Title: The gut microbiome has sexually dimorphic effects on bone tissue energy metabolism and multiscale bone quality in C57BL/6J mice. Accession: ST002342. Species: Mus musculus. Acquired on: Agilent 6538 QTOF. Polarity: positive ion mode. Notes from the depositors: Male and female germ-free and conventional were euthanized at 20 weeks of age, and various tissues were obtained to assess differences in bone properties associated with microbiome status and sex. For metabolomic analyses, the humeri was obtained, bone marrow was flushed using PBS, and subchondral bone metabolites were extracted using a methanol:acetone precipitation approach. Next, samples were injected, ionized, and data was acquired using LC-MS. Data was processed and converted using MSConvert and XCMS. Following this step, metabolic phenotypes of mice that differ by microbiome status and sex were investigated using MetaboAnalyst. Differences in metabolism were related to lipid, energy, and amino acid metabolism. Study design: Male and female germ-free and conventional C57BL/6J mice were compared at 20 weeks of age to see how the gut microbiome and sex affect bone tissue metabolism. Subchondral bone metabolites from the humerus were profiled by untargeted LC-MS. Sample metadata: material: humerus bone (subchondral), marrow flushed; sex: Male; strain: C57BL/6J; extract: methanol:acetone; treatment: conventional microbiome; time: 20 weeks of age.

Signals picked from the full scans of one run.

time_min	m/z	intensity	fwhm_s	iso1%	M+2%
0.11	269.985	6.0e2	2	-	-
0.12	156.983	5.4e2	3	-	-
0.18	148.110	7.9e3	40	-	-
0.18	132.984	7.8e3	39	-	-
0.18	162.047	6.9e3	39	-	-
0.18	125.087	5.6e3	35	-	-
0.18	121.086	5.0e3	41	-	-
0.18	118.120	3.7e3	42	-	-
0.18	702.850	2.3e3	15	-	-
0.18	437.183	2.0e3	6	-	-
0.18	770.841	1.8e3	36	-	-
0.18	227.158	1.7e3	41	-	-
0.21	138.101	7.1e3	40	-	-
0.21	430.908	5.9e3	36	-	-
0.21	298.965	3.7e3	38	-	-
0.21	255.054	3.7e3	39	-	-
0.21	188.026	3.3e3	39	-	-
0.21	268.958	2.4e3	34	-	-
0.21	274.058	2.3e3	41	-	-
0.21	162.012	2.2e3	17	-	-
0.21	113.105	1.8e3	39	-	-
0.21	254.244	1.5e3	15	-	-
0.21	311.002	1.4e3	10	-	-
0.23	176.062	7.2e3	39	-	-
0.23	498.891	3.6e3	35	-	-
0.23	167.152	3.5e3	41	-	-
0.23	838.824	1.9e3	26	-	-
0.23	369.258	1.8e3	15	-	-
0.23	331.204	1.5e3	26	-	-
0.23	296.091	1.4e3	10	-	-
0.23	226.210	1.3e3	9	-	-
0.25	137.110	7.8e3	41	-	-
0.25	135.102	2.9e3	41	-	-
0.25	256.957	2.6e3	28	-	-
0.25	161.013	2.5e3	39	-	-
0.25	216.918	1.9e3	11	-	-
0.25	245.095	1.7e3	40	-	-
0.25	133.956	1.5e3	17	-	-
0.25	507.324	1.3e3	29	-	-
0.25	317.116	1.2e3	19	-	-
0.25	337.097	1.2e3	9	-	-
0.25	104.012	1.1e3	25	-	-
0.27	162.123	8.8e3	41	-	-
0.27	212.140	7.3e3	43	20	-
0.27	226.152	6.0e3	42	-	-
0.27	634.865	3.4e3	32	-	-
0.27	566.880	3.2e3	36	-	-
0.27	101.114	3.0e3	34	-	-
0.27	323.039	2.2e3	35	-	-
0.27	230.979	1.6e3	23	-	-
0.27	284.326	1.6e3	11	-	-
0.27	102.222	1.1e3	8	-	-
0.30	134.093	5.8e3	41	-	-
0.30	111.088	4.2e3	40	-	-
0.30	139.121	3.9e3	40	-	-
0.30	319.145	3.4e3	39	-	-
0.30	131.959	3.2e3	41	-	-
0.30	291.110	2.4e3	13	-	-
0.30	104.958	2.0e3	15	-	-
0.30	174.993	1.3e3	23	-	-
0.32	138.097	7.0e3	25	-	-
0.32	217.103	4.9e3	17	-	-
0.32	231.058	3.3e3	11	-	-
0.32	217.077	2.9e3	40	-	-
0.32	176.035	2.2e3	35	-	-
0.32	289.155	2.0e3	40	-	-
0.32	109.081	1.6e3	12	-	-
0.32	277.095	1.3e3	20	-	-
0.32	174.143	1.2e3	16	-	-
0.32	906.812	1.1e3	19	-	-
0.34	128.140	2.6e3	40	-	-
0.34	288.150	2.4e3	39	-	-
0.34	217.041	2.4e3	39	-	-
0.34	213.007	2.3e3	19	-	-
0.34	349.176	2.1e3	33	-	-
0.34	215.139	1.9e3	35	-	-
0.34	133.980	1.9e3	39	-	-
0.34	389.243	1.5e3	40	-	-
0.34	227.950	1.3e3	7	-	-
0.34	149.110	1.2e3	16	-	-
0.36	108.077	8.6e3	40	-	-
0.36	362.924	6.0e3	36	-	-
0.36	231.053	3.8e3	36	-	-
0.36	164.139	3.1e3	25	-	-
0.36	107.070	2.5e3	40	-	-
0.36	267.113	1.3e3	15	-	-
0.36	486.371	1.1e3	15	-	-
0.39	312.033	2.3e3	37	-	-
0.39	189.010	1.7e3	35	-	-
0.41	134.016	4.7e3	39	-	-
0.41	122.160	2.6e3	40	-	-
0.41	298.022	2.3e3	36	-	-
0.41	203.061	1.8e3	39	-	-
0.41	165.009	1.3e3	37	-	-
0.43	295.087	7.1e3	39	-	-
0.43	176.141	3.5e3	39	-	-
0.43	243.936	2.8e3	28	-	-
0.43	233.072	2.2e3	41	-	-
0.43	198.121	1.9e3	20	-	-
0.43	120.078	1.2e3	25	-	-
0.46	130.155	3.8e3	40	-	-
0.46	136.045	2.8e3	40	-	-
0.46	104.954	2.6e3	18	-	-
0.46	146.999	1.7e3	39	-	-
0.46	215.119	1.6e3	25	-	-
0.46	252.965	1.4e3	12	-	-
0.48	120.983	4.3e3	36	-	-
0.48	144.977	3.9e3	40	-	-
0.48	106.062	2.2e3	40	-	-
0.48	702.859	2.0e3	11	-	-
0.48	289.119	1.9e3	40	-	-
0.48	227.021	1.4e3	11	-	-
0.48	369.252	1.3e3	8	-	-
0.48	163.125	1.2e3	23	-	-
0.50	305.154	4.2e3	40	-	-
0.50	160.031	3.0e3	39	-	-
0.50	431.060	2.1e3	37	-	-
0.50	146.978	2.1e3	40	-	-
0.52	270.975	4.9e3	39	-	-
0.52	107.965	3.8e3	39	-	-
0.55	214.136	8.8e3	40	-	-
0.55	315.187	2.1e3	39	-	-
0.55	463.296	1.1e3	8	-	-
0.57	162.992	8.9e3	39	-	-
0.57	362.917	4.4e3	10	-	-
0.57	295.147	3.2e3	39	-	-
0.57	291.116	2.9e3	37	-	-
0.57	176.025	2.1e3	16	-	-
0.57	262.129	1.4e3	18	-	-
0.57	198.993	1.2e3	11	-	-
0.59	133.956	1.5e3	18	-	-
0.61	162.008	2.3e3	14	-	-
0.61	141.134	1.9e3	23	-	-
0.61	297.164	1.2e3	14	-	-
0.64	184.977	7.5e3	39	-	-
0.64	337.097	1.5e3	19	-	-
0.64	486.371	1.0e3	11	-	-
0.66	217.097	6.6e3	39	-	-
0.66	104.104	2.1e3	40	-	-
0.66	215.119	1.4e3	10	-	-
0.66	373.225	1.3e3	12	-	-
0.66	273.160	9.9e2	5	-	-
0.68	123.135	3.0e3	41	-	-
0.68	355.141	2.1e3	37	-	-
0.68	158.026	1.7e3	19	-	-
0.68	288.074	1.3e3	11	-	-
0.68	203.026	1.2e3	23	-	-
0.71	175.030	4.6e3	39	-	-
0.71	190.039	2.0e3	39	-	-
0.71	329.100	1.1e3	22	-	-
0.71	254.244	1.1e3	11	-	-
0.73	204.058	2.7e3	39	-	-
0.73	213.139	1.4e3	8	-	-
0.75	261.128	7.7e3	41	-	-
0.75	260.044	1.2e3	7	-	-
0.77	198.125	2.4e3	27	-	-
0.77	174.143	1.4e3	22	-	-
0.80	192.155	2.4e3	25	-	-
0.82	708.504	7.6e3	7	-	-
0.82	439.127	4.0e3	5	-	-
0.84	666.364	6.1e3	5	-	-
0.84	576.326	6.0e3	5	-	-
0.84	686.434	3.8e3	5	-	-
0.84	644.285	3.4e3	5	-	-
0.86	553.251	6.4e3	5	-	-
0.86	710.384	5.6e3	5	-	-
0.89	419.179	7.8e3	4	-	-
0.89	433.251	5.1e3	5	-	-
0.91	397.195	4.1e3	4	-	-
1.68	289.155	7.5e3	15	-	-
1.77	537.333	7.3e3	7	-	-
1.79	435.215	8.5e3	12	-	-
1.82	854.570	5.2e3	10	-	-
1.84	818.462	6.2e3	8	-	-
1.89	869.478	5.5e3	5	-	-
1.91	103.092	7.7e3	10	-	-
1.93	324.234	6.4e3	8	-	-
1.95	479.241	7.3e3	8	-	-
1.95	240.149	6.6e3	10	-	-
2.00	883.605	7.3e3	5	-	-
2.02	553.275	7.9e3	16	-	-
2.02	330.995	6.3e3	12	-	-
2.04	150.993	6.6e3	29	-	-
2.04	956.638	6.1e3	7	-	-
2.09	398.985	8.7e3	14	-	-
2.09	528.966	7.6e3	11	-	-
2.09	451.242	6.3e3	8	-	-
2.11	261.437	6.4e3	12	-	-
2.18	340.355	8.4e3	19	-	-
2.18	312.322	6.8e3	7	-	-
2.18	885.579	6.6e3	8	-	-
2.23	284.290	8.1e3	12	-	-
2.23	454.283	6.7e3	7	-	-
2.25	104.463	7.4e3	10	-	-
2.25	116.988	5.1e3	10	-	-
2.27	841.536	7.9e3	8	-	-
2.27	303.959	5.6e3	5	-	-
2.29	371.943	9.0e3	14	-	-
2.32	104.424	9.0e3	18	-	-
2.32	103.092	6.7e3	18	-	-
2.34	400.334	5.8e3	22	-	-
2.41	104.570	5.2e3	15	-	-
2.43	104.556	5.2e3	14	-	-
2.45	454.276	6.7e3	7	-	-
2.50	104.541	6.0e3	10	-	-
2.52	104.506	7.9e3	22	-	-
2.52	259.909	7.6e3	12	-	-
2.52	104.552	5.9e3	15	-	-
2.54	529.814	5.7e3	5	-	-
2.54	539.262	5.4e3	11	-	-
2.57	104.474	7.4e3	15	-	-
2.59	226.152	8.8e3	108	-	-
2.59	132.099	8.0e3	33	-	-
2.59	242.922	7.6e3	16	-	-
2.59	200.064	6.3e3	5	-	-
2.59	302.965	6.1e3	8	-	-
2.59	139.910	6.0e3	10	-	-
2.61	250.950	8.3e3	11	-	-
2.70	371.011	5.5e3	7	-	-
2.73	104.342	9.2e3	5	-	-
2.75	104.417	6.9e3	14	-	-
2.79	545.287	6.3e3	5	-	-
2.82	339.022	8.2e3	18	-	-
2.84	519.823	8.5e3	20	81	-
2.84	1037.586	7.9e3	18	-	-
2.84	192.213	7.6e3	68	-	-
2.84	537.164	7.4e3	8	-	-
2.84	619.078	7.3e3	8	-	-
2.84	487.038	7.0e3	11	-	-
2.86	486.264	8.2e3	11	-	-
2.88	498.301	6.6e3	10	-	-
2.95	230.245	5.6e3	20	-	-
2.98	124.160	6.7e3	8	-	-
2.98	551.322	5.6e3	5	-	-
3.00	104.499	5.1e3	10	-	-
3.02	291.133	7.3e3	10	-	-
3.02	567.294	6.8e3	8	-	-
3.04	379.127	9.0e3	12	-	-
3.04	124.175	5.3e3	20	-	-
3.07	508.774	6.3e3	12	-	-
3.07	147.087	6.2e3	45	-	-
3.07	262.196	5.9e3	30	-	-
3.07	336.064	5.5e3	8	-	-
3.13	549.241	6.3e3	5	-	-
3.13	295.033	6.0e3	27	-	-
3.16	449.021	6.6e3	25	-	-
3.16	132.099	5.0e3	18	-	-
3.23	522.801	7.5e3	7	-	-
3.25	250.950	8.1e3	29	-	-
3.25	581.321	6.4e3	16	-	-
3.25	464.997	5.3e3	12	-	-
3.25	104.598	3.8e3	5	-	-
3.27	104.563	4.3e3	25	-	-
3.29	104.456	6.5e3	23	-	-
3.29	583.301	5.8e3	10	-	-
3.32	558.301	7.4e3	15	-	-
3.32	104.474	6.2e3	25	-	-
3.32	104.509	5.6e3	19	-	-
3.34	550.318	9.1e3	16	-	-
3.34	548.353	6.9e3	11	-	-
3.36	593.263	8.2e3	11	-	-
3.38	609.244	8.1e3	8	-	-
3.41	139.910	8.5e3	29	-	-
3.41	131.959	4.9e3	22	-	-
3.41	250.196	4.8e3	5	-	-
3.41	561.288	4.7e3	10	-	-
3.43	544.816	7.8e3	16	-	-
3.43	104.954	5.3e3	14	-	-
3.43	176.141	5.2e3	42	-	-
3.43	103.998	4.0e3	14	-	-
3.45	611.323	4.8e3	15	-	-
3.48	306.078	8.9e3	14	-	-
3.48	328.059	8.0e3	11	-	-
3.48	190.908	6.3e3	14	-	-
3.48	121.102	5.0e3	22	-	-
3.50	344.029	7.4e3	8	-	-
3.50	446.879	5.2e3	11	-	-
3.52	233.024	5.7e3	8	-	-
3.52	139.100	5.5e3	15	-	-
3.52	124.920	4.4e3	7	-	-
3.52	352.897	3.7e3	8	-	-
3.54	580.315	8.8e3	14	-	-
3.54	462.855	6.0e3	18	-	-
3.54	274.870	6.0e3	14	-	-
3.57	106.948	8.6e3	26	-	-
3.57	582.806	8.5e3	35	70	-
3.57	653.267	8.0e3	7	-	-
3.57	581.321	5.7e3	14	-	-
3.57	174.934	5.2e3	23	-	-
3.57	582.848	4.1e3	8	-	-
3.57	658.389	3.9e3	14	-	-
3.59	592.383	6.8e3	7	-	-
3.59	453.157	6.0e3	12	-	-
3.59	158.959	5.6e3	19	-	-
3.59	164.139	4.0e3	34	-	-
3.59	139.117	4.0e3	23	-	-
3.61	120.078	4.5e3	14	-	-
3.63	365.100	7.9e3	7	-	-
3.63	132.099	5.6e3	14	-	-
3.63	106.062	4.8e3	35	-	-
3.63	102.169	4.2e3	10	-	-
3.66	588.343	7.7e3	12	60	-
3.66	107.070	7.1e3	26	-	-
3.66	222.864	5.7e3	7	-	-
3.66	238.836	4.9e3	16	-	-
3.66	594.340	4.7e3	15	-	-
3.68	146.115	3.5e3	12	-	-
3.72	424.737	2.2e3	5	-	-
3.75	254.810	6.6e3	18	-	-
3.75	225.985	3.1e3	5	-	-
3.75	304.735	2.8e3	7	-	-
3.77	116.887	7.6e3	22	-	-
3.77	188.031	6.6e3	12	-	-
3.77	256.807	6.0e3	16	-	-
3.77	105.179	4.1e3	18	-	-
3.77	104.883	3.1e3	10	-	-
3.79	104.577	7.2e3	12	-	-
3.79	270.014	3.2e3	8	-	-
3.82	152.055	5.3e3	10	-	-
3.82	284.044	4.8e3	11	-	-
3.86	184.089	9.2e3	14	-	-
3.86	229.149	6.6e3	19	-	-
3.86	250.862	5.6e3	22	-	-
3.86	266.840	5.2e3	18	-	-
3.88	103.036	6.9e3	10	-	-
3.88	697.292	4.5e3	7	-	-
3.88	234.891	4.1e3	8	-	-
3.91	264.839	9.1e3	22	-	-
3.91	116.102	7.4e3	16	-	-
3.93	116.106	6.8e3	15	-	-
3.93	258.896	5.9e3	10	-	-
3.93	242.922	5.5e3	11	-	-
3.95	192.121	5.9e3	10	-	-
3.95	267.073	4.4e3	15	-	-
3.97	134.028	5.5e3	16	-	-
3.97	102.169	3.8e3	10	-	-
4.04	406.881	6.2e3	20	-	-
4.07	317.023	7.8e3	11	-	-
4.07	301.049	6.4e3	7	-	-
4.09	854.987	8.8e3	5	-	-
4.09	545.019	8.4e3	5	-	-
4.09	604.959	8.2e3	7	-	-
4.09	294.221	7.7e3	22	-	-
4.09	464.015	7.5e3	10	-	-
4.09	751.955	6.6e3	5	-	-
4.09	108.008	5.9e3	8	-	-
4.09	553.881	5.4e3	19	-	-
4.11	920.929	9.1e3	8	-	-
4.11	833.002	8.3e3	7	-	-
4.11	952.877	8.2e3	8	-	-
4.11	644.912	8.1e3	10	-	-
4.11	914.922	7.6e3	5	-	-
4.11	149.995	7.3e3	7	-	-
4.11	791.907	6.6e3	7	-	-
4.11	892.944	6.4e3	5	-	-
4.11	316.206	6.3e3	14	-	-
4.11	767.927	6.3e3	5	-	-
4.11	628.938	6.0e3	7	-	-
4.11	620.931	5.8e3	5	-	-
4.11	938.902	5.6e3	5	-	-
4.13	171.979	8.0e3	23	-	-
4.13	340.176	7.5e3	8	-	-
4.20	648.343	8.7e3	10	78	-
4.20	640.354	8.5e3	8	82	-
4.20	713.326	5.6e3	7	-	-
4.20	104.541	5.2e3	12	-	-
4.25	114.891	6.7e3	18	-	-
4.25	646.352	5.3e3	7	-	-
4.27	111.088	5.2e3	18	-	-
4.31	547.930	5.3e3	10	-	-
4.31	176.159	4.2e3	10	-	-
4.31	700.869	3.5e3	7	-	-
4.34	435.984	6.2e3	7	-	-
4.34	420.012	5.8e3	7	-	-
4.34	773.934	5.5e3	5	-	-
4.34	579.879	5.1e3	12	-	-
4.34	398.027	4.8e3	7	-	-
4.34	370.175	4.7e3	7	-	-
4.34	710.904	4.5e3	8	-	-
4.34	936.904	3.6e3	5	-	-
4.34	952.877	3.4e3	5	-	-
4.36	366.896	8.8e3	14	-	-
4.36	362.189	8.0e3	7	-	-
4.36	563.903	7.6e3	15	-	-
4.36	513.893	4.3e3	8	-	-
4.36	726.877	3.7e3	7	-	-
4.38	107.070	5.9e3	19	-	-
4.38	662.366	5.8e3	10	-	-
4.38	631.890	4.9e3	10	-	-
4.38	432.882	4.9e3	7	-	-
4.38	647.865	4.3e3	10	-	-
4.41	484.899	4.5e3	15	-	-
4.43	321.928	7.1e3	18	-	-
4.43	285.888	6.7e3	5	-	-
4.43	500.874	3.8e3	8	-	-
4.45	353.877	7.0e3	7	-	-
4.45	269.917	5.5e3	15	-	-
4.45	757.353	5.3e3	5	-	-
4.47	169.168	6.7e3	18	-	-
4.47	128.140	4.5e3	15	-	-
